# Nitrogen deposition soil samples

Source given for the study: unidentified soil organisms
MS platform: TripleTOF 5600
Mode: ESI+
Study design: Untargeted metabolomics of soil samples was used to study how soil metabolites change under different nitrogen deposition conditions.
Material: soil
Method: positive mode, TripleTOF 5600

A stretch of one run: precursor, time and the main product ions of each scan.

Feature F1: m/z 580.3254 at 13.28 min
46.068:100;60.084:16;100.110:7;106.090:21;122.101:8;133.066:16;302.147:60

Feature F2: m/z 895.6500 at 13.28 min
116.969:10;195.037:100;401.355:26;665.596:53;683.614:25;701.584:13;701.626:53;895.637:70

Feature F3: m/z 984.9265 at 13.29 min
384.325:19;401.353:27;402.359:20;665.596:87;666.598:100;667.623:27;948.876:16;966.864:33;967.868:50;967.906:17

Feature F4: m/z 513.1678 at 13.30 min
80.051:6;164.924:3;195.033:4;395.166:4;397.182:8;428.218:10;513.163:100

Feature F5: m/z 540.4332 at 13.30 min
80.049:2;283.051:10;285.053:3;311.297:6;395.183:9;455.229:4;455.244:18;540.437:100

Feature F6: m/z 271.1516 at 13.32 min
83.083:4;271.155:100

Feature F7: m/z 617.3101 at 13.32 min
71.089:4;89.062:11;133.084:5;599.489:3;600.435:19;617.315:100

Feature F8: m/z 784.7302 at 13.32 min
100.113:11;122.099:8;384.343:19;386.335:14;403.374:14;667.600:100;667.639:46;685.602:37;685.649:14;724.605:28

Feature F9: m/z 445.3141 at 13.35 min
73.030:4;89.063:1;101.121:1;195.046:1;372.238:2;399.225:11;445.316:100

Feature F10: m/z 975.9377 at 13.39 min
381.387:5;411.447:12;647.657:7;675.671:100;724.611:4;957.897:10;957.949:7;975.946:84

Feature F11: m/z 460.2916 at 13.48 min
80.048:8;94.066:9;136.112:21;213.104:9;255.149:51;297.189:47;297.205:60;339.242:39;381.287:100;414.271:25

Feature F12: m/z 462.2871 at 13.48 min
90.091:29;122.093:100;147.067:73

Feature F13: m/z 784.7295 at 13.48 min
384.335:8;386.347:30;395.180:11;401.350:8;403.371:19;667.609:100;685.600:19;685.650:11;724.596:11;784.741:35

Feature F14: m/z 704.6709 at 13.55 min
385.326:30;386.334:27;387.335:28;402.357:23;403.363:21;404.368:15;666.592:14;668.602:86;669.619:100;687.624:41

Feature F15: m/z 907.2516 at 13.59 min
341.010:12;342.022:8;353.128:11;355.076:32;356.070:22;429.085:23;430.094:15;724.591:14;725.606:20;907.261:100

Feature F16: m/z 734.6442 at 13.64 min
385.333:59;401.351:52;417.354:50;667.596:46;667.619:54;681.596:100;685.613:50;699.618:53;717.332:51;717.603:61

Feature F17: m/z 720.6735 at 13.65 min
356.301:5;384.328:8;385.331:21;386.333:20;401.354:7;402.352:15;403.362:15;667.601:100;685.614:19;703.625:51

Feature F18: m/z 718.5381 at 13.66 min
355.300:4;384.326:38;401.353:31;665.596:100;683.606:25;701.617:52

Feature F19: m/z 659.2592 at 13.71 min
358.312:8;359.314:12;375.333:5;386.334:5;387.346:5;640.583:6;641.587:18;642.581:7;642.612:15;659.257:100

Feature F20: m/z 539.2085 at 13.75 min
147.068:7;267.023:6;281.054:9;282.051:21;283.052:23;284.049:24;329.965:12;506.103:20;522.141:8;539.211:100

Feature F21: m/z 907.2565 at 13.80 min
147.062:9;221.084:11;342.022:17;355.078:26;356.074:23;429.085:18;430.085:30;430.109:9;724.595:35;907.267:100

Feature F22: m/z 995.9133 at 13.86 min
384.319:15;401.357:30;665.602:100;666.593:7;683.602:7;683.622:5;695.640:5;977.886:8;977.956:5;995.901:54

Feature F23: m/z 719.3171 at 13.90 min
384.326:19;385.330:24;401.351:14;402.354:19;665.593:5;666.601:100;684.610:22;702.619:48;719.320:17

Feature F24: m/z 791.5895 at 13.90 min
603.505:5;702.628:4;723.593:100;723.615:50;724.610:9;774.391:4

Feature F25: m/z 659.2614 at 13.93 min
358.315:6;359.310:5;360.315:2;376.345:2;387.339:4;529.200:4;640.602:3;641.590:11;642.599:9;659.255:100

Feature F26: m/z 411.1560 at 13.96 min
217.015:3;217.033:7;353.137:42;411.151:100

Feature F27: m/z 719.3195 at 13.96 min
384.324:17;385.330:20;401.354:15;402.358:21;665.604:6;666.600:100;684.610:27;702.622:44;719.314:52

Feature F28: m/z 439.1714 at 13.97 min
80.052:58;134.071:13;145.061:19;276.229:86;318.279:14;354.150:58;360.324:62;371.137:100;397.112:15;439.174:92

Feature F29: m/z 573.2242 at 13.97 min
133.090:3;515.209:15;556.424:2;573.217:100

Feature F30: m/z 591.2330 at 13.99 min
304.264:16;308.300:6;346.313:14;388.357:5;409.208:7;455.245:7;574.291:13;574.313:7;574.414:13;591.234:100

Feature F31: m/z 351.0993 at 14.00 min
112.897:4;351.100:100

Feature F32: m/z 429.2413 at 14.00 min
371.134:100

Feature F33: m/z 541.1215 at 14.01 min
125.940:3;147.067:1;281.045:2;282.053:1;283.041:1;284.050:5;371.137:1;462.380:3;508.107:5;541.116:100

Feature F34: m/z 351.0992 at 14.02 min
351.102:100;351.183:12

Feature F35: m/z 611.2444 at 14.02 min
147.066:14;221.086:15;267.002:19;268.000:21;281.051:13;282.049:19;327.966:14;355.071:54;356.071:75;611.240:100

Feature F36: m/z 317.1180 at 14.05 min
86.097:76;95.087:100;123.118:68;141.064:73;271.112:34

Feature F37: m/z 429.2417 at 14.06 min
80.947:2;91.050:4;116.085:4;116.967:4;117.102:4;195.040:5;369.213:3;371.157:10;371.173:5;429.245:100

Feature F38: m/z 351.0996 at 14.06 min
71.087:5;180.894:5;351.101:100

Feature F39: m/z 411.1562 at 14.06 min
80.050:6;217.017:10;353.144:27;411.155:100

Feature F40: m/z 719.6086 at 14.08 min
384.327:18;385.330:25;401.354:13;402.356:19;666.600:100;684.612:21;702.619:46;719.607:53

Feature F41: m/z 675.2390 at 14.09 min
358.303:27;359.317:11;375.343:9;376.345:9;384.335:10;385.342:12;402.356:29;640.585:100;658.567:7;658.608:25

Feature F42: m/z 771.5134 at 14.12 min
195.003:24;709.599:10;709.624:14;711.462:10;723.548:13;723.585:12;724.589:4;725.586:100;725.648:4;771.508:85

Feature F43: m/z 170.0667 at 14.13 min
66.021:11;68.984:100;86.995:25;110.010:15

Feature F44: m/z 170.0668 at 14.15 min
66.021:12;68.984:100;84.962:9;86.994:33;110.010:17

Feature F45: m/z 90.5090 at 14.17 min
41.031:6;49.989:5;56.967:8;57.936:100;81.938:5;83.938:19;83.998:4;84.946:7

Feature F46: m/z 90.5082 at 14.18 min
41.030:6;56.966:8;57.936:100;73.930:5;81.936:4;83.938:19;84.945:5

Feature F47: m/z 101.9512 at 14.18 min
43.022:28;43.062:7;55.960:100;58.068:6;60.047:18;71.953:57;101.950:30

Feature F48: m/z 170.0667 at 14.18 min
52.951:5;66.022:23;67.938:7;68.984:100;71.931:4;77.039:5;84.961:10;86.992:39;87.960:5;110.012:14

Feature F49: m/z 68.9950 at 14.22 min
55.772:5;55.936:100

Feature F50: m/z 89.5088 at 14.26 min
55.937:35;68.996:6;71.932:5;72.939:17;79.943:4;81.939:100;82.939:5

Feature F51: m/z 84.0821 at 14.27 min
40.022:4;41.043:10;42.038:100;43.059:15;55.939:7;57.938:40;81.938:4

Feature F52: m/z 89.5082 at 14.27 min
55.936:31;68.996:4;72.937:15;81.938:100;82.998:5

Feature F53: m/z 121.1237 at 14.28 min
41.043:68;43.058:68;53.944:29;55.951:5;61.071:8;64.930:7;79.944:100;107.954:23

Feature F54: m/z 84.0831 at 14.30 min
41.043:20;42.038:100;43.057:14;57.937:19

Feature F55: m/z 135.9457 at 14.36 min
55.937:11;65.041:14;71.935:13;72.939:43;77.042:5;91.055:100;93.061:8;94.074:4;109.014:8;120.081:26

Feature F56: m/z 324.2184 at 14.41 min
46.068:60;84.961:41;143.858:21;149.025:100;156.891:21;172.863:23;192.858:25;202.899:24;236.858:38;264.861:29

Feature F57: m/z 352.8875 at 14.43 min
84.961:58;112.901:17;156.888:64;158.902:51;172.860:80;172.873:37;210.840:18;230.898:18;252.815:100;293.849:56
